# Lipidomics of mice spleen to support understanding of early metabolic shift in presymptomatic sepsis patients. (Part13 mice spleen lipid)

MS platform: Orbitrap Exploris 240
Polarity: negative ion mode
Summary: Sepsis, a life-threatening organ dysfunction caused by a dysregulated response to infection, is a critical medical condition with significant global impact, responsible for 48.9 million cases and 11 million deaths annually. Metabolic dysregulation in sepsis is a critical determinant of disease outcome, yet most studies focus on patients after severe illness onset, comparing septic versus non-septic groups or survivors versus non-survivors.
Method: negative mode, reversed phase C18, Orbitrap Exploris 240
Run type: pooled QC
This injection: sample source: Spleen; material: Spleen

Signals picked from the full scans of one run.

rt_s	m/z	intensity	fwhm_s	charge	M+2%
181	712.070	4.1e5	5	-	-
181	992.421	3.0e5	3	-	-
181	1261.172	2.7e5	4	-	-
182	473.270	4.2e5	4	-	-
182	482.166	2.6e6	3	1	55
182	791.123	1.3e6	4	1	55
182	631.078	1.0e6	5	1	68
182	518.142	7.1e5	4	1	90
182	964.309	4.2e5	5	1	55
182	502.223	3.5e5	4	-	-
182	421.226	3.0e5	5	-	-
183	505.051	2.3e6	5	1	25
183	954.282	7.0e5	6	1	97
183	492.194	6.9e5	3	1	33
183	935.357	5.7e5	7	1	55
183	282.995	3.8e5	5	1	-
183	420.068	3.2e5	4	-	-
183	799.144	2.8e5	6	1	40
184	431.032	1.1e6	5	1	25
184	299.026	1.1e6	5	-	-
184	416.074	1.0e6	4	1	93
184	731.065	4.5e5	4	1	-
184	355.158	4.0e5	4	-	-
184	384.161	3.6e5	5	-	-
184	426.103	2.8e5	3	-	-
186	210.950	3.4e5	8	-	-
186	651.102	8.3e5	3	1	35
186	711.068	7.5e5	3	-	-
186	670.028	5.9e5	3	1	70
186	771.992	4.2e5	3	1	-
186	1309.202	3.4e5	3	1	-
186	769.995	3.2e5	2	1	-
186	848.058	2.8e5	3	1	86
186	219.845	2.7e5	6	-	-
187	729.995	6.3e5	9	1	-
187	785.092	5.2e5	5	-	-
187	709.097	5.2e5	4	1	-
187	571.111	4.7e5	3	1	63
187	882.008	3.6e5	2	-	-
187	859.113	3.5e5	3	1	-
